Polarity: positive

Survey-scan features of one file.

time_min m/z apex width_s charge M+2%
14.56 113.969 1.2e1 4 - -
14.57 311.261 2.9e1 7 - -
14.57 154.981 9.1e0 6 - -
14.58 243.891 4.9e1 3 - -
14.58 117.961 1.3e1 5 - -
14.60 182.964 3.6e1 6 - -
14.60 241.893 2.2e1 3 - -
14.60 571.483 1.4e1 4 - -
14.60 538.528 1.2e1 8 - -
14.60 244.890 1.2e1 3 - -
14.60 550.527 1.2e1 3 - -
14.60 554.572 1.0e1 4 - -
14.61 634.633 1.3e1 6 - -
14.61 548.520 1.1e1 4 - -
14.61 114.014 1.0e1 6 - -
14.62 256.272 3.8e1 6 - -
14.62 256.921 1.3e1 3 - -
14.62 565.566 9.1e0 7 - -
14.63 448.253 1.8e1 5 - -
14.64 539.192 3.8e1 11 - -
14.64 505.256 3.1e1 5 - -
14.64 142.994 2.0e1 10 - -
14.64 604.583 1.3e1 6 - -
14.64 660.648 1.1e1 4 - -
14.65 494.474 2.1e1 5 - -
14.65 634.624 1.2e1 4 - -
14.65 470.463 1.2e1 6 - -
14.65 622.635 1.1e1 4 - -
14.66 485.295 1.6e1 5 - -
14.66 608.614 1.4e1 4 - -
14.66 335.289 9.6e0 6 - -
14.67 186.984 3.9e1 14 - -
14.67 654.340 2.3e1 4 - -
14.67 546.498 1.4e1 5 - -
14.68 580.582 1.6e1 7 - -
14.68 480.457 1.4e1 9 - -
14.68 510.492 1.4e1 3 - -
14.68 573.505 1.2e1 5 - -
14.68 185.993 1.0e1 4 - -
14.69 144.985 1.5e1 3 - -
14.69 449.280 1.2e1 5 - -
14.69 149.027 9.1e0 8 - -
14.70 302.983 1.5e1 7 - -
14.70 484.484 1.4e1 6 - -
14.70 617.413 1.0e1 5 - -
14.70 286.905 1.0e1 6 - -
14.71 311.261 3.2e1 14 - -
14.71 100.013 2.4e1 35 - -
14.71 492.461 1.3e1 8 - -
14.71 676.689 1.3e1 6 - -
14.71 616.411 9.1e0 5 - -
14.71 538.529 1.2e1 4 - -
14.72 245.884 3.1e1 9 - -
14.73 270.096 2.8e1 12 - -
14.73 506.465 1.7e1 8 - -
14.73 101.012 1.3e1 11 - -
14.74 141.958 1.3e1 4 - -
14.74 530.477 1.0e1 5 - -
14.74 618.428 9.6e0 4 - -
14.75 541.206 3.5e1 4 - -
14.75 284.912 2.3e1 7 - -
14.75 467.277 1.9e1 12 - -
14.75 632.625 1.5e1 4 - -
14.75 138.981 1.3e1 14 - -
14.75 290.612 9.1e0 6 - -
14.76 186.983 4.3e1 8 - -
14.76 539.206 3.5e1 3 - -
14.76 522.503 1.8e1 4 - -
14.76 311.265 3.4e1 6 - -
14.76 839.483 1.3e1 4 - -
14.76 673.455 9.4e0 4 - -
14.77 241.891 2.3e1 9 - -
14.77 658.628 1.9e1 3 - -
14.78 580.574 2.2e1 5 - -
14.78 608.618 1.6e1 8 - -
14.78 570.488 1.6e1 5 - -
14.78 548.522 1.5e1 5 - -
14.79 646.631 1.4e1 4 - -
14.79 639.140 1.4e1 4 - -
14.79 676.658 1.2e1 8 - -
14.79 338.343 1.0e1 4 - -
14.80 507.267 3.3e1 7 - -
14.81 539.192 4.1e1 4 1 -
14.81 284.919 2.5e1 6 - -
14.81 526.538 1.6e1 5 - -
14.81 650.658 1.4e1 6 - -
14.81 554.565 1.3e1 4 - -
14.81 592.583 1.9e1 2 - -
14.81 648.655 1.6e1 7 - -
14.81 589.542 9.1e0 5 - -
14.82 541.199 3.4e1 3 - -
14.82 223.994 3.2e1 13 - -
14.82 505.258 3.1e1 18 - -
14.82 482.477 2.1e1 11 - -
14.82 508.479 1.8e1 4 - -
14.82 271.099 1.7e1 16 - -
14.82 485.295 1.6e1 3 - -
14.83 539.198 3.7e1 10 - -
14.83 270.103 2.4e1 8 - -
14.83 542.217 1.4e1 8 - -
14.83 483.275 1.0e1 3 - -
14.84 522.509 2.3e1 5 - -
14.84 508.494 2.2e1 5 - -
14.84 632.593 1.7e1 4 - -
14.84 543.206 1.5e1 5 - -
14.84 290.615 1.5e1 4 - -
14.84 100.962 9.1e0 15 - -
14.85 452.415 1.1e1 5 - -
14.85 291.618 1.0e1 7 - -
14.85 578.209 9.7e0 5 - -
14.86 182.195 1.4e1 16 - -
14.86 628.602 1.2e1 4 - -
14.86 637.643 1.1e1 5 - -
14.87 313.916 1.3e1 6 - -
14.87 484.488 1.1e1 6 - -
14.87 510.504 2.6e1 4 - -
14.87 506.472 1.8e1 5 - -
14.87 504.453 1.1e1 4 - -
14.88 449.264 1.9e1 4 - -
14.88 634.637 1.9e1 6 - -
14.88 113.964 1.1e1 7 - -
14.88 506.255 1.1e1 4 - -
14.89 283.285 2.2e1 5 - -
14.89 637.657 1.2e1 4 - -
14.89 113.520 1.0e1 6 - -
14.89 630.602 9.9e0 4 - -
14.90 183.968 1.0e1 6 - -
14.91 467.294 2.4e1 4 - -
14.91 632.623 2.0e1 7 - -
14.91 588.548 1.7e1 9 - -
14.91 596.619 1.4e1 5 - -
14.91 652.672 1.1e1 4 - -
14.91 609.632 1.0e1 3 - -
14.92 578.570 3.2e1 10 - -
14.92 634.622 2.2e1 5 - -
14.92 448.250 1.8e1 7 - -
14.92 518.484 1.6e1 10 - -
14.92 672.660 1.0e1 4 - -
14.92 520.489 2.1e1 13 - -
14.92 574.529 1.8e1 8 - -
14.93 245.882 4.5e1 9 - -
14.93 144.985 2.7e1 7 - -
14.93 548.522 2.0e1 4 - -
14.93 658.637 1.7e1 5 - -
14.93 535.507 1.4e1 5 - -
14.93 304.975 1.1e1 3 - -
14.94 636.641 1.9e1 7 - -
14.94 112.088 1.0e1 4 - -
14.94 481.467 9.1e0 7 - -
14.95 137.967 1.7e1 16 - -
14.95 156.996 1.2e1 6 - -
14.95 285.920 1.2e1 7 - -
14.95 102.128 1.2e1 4 - -
14.95 540.452 1.1e1 5 - -
14.95 700.677 1.0e1 10 - -
14.95 583.600 1.0e1 3 - -
14.95 109.523 9.1e0 9 - -
14.96 538.542 3.0e1 10 - -
14.96 620.626 2.5e1 4 - -
14.96 534.503 2.3e1 6 - -
14.96 608.620 2.1e1 7 - -
14.96 546.511 2.1e1 11 - -
14.96 117.966 1.6e1 7 - -
14.96 558.508 1.6e1 4 - -
14.96 660.659 1.5e1 4 - -
14.97 646.634 1.9e1 6 - -
14.97 270.100 1.7e1 4 - -
14.97 605.594 1.6e1 8 - -
14.97 146.992 1.5e1 5 - -
14.97 492.450 1.1e1 4 - -
14.98 447.261 3.8e1 4 - -
14.98 576.561 2.5e1 6 - -
14.98 494.476 2.3e1 5 - -
14.98 101.014 1.9e1 5 - -
14.98 117.961 1.5e1 12 - -
14.98 314.283 2.4e1 9 - -
14.98 634.635 2.3e1 3 - -
14.98 485.297 1.9e1 5 - -
14.98 581.585 1.7e1 3 - -
14.98 125.972 1.0e1 4 - -
14.99 145.957 3.5e1 10 - -
14.99 496.494 2.7e1 9 - -
14.99 512.519 1.8e1 5 - -
14.99 541.562 1.2e1 4 - -
14.99 537.525 1.1e1 4 - -
15.00 550.541 3.3e1 11 - -
15.00 578.568 2.3e1 3 - -
15.00 114.015 2.0e1 9 - -
15.00 630.596 1.8e1 5 - -
15.00 639.143 1.5e1 6 - -
15.00 535.513 1.0e1 4 - -
15.01 101.073 3.7e1 24 - -
15.01 113.969 2.7e1 6 - -
15.01 506.478 2.5e1 5 - -
15.01 664.684 1.3e1 8 - -
15.02 560.530 2.4e1 10 - -
15.02 498.513 1.6e1 3 - -
15.02 336.325 1.6e1 7 - -
15.02 113.520 1.4e1 7 - -
15.03 507.275 5.3e1 11 - -
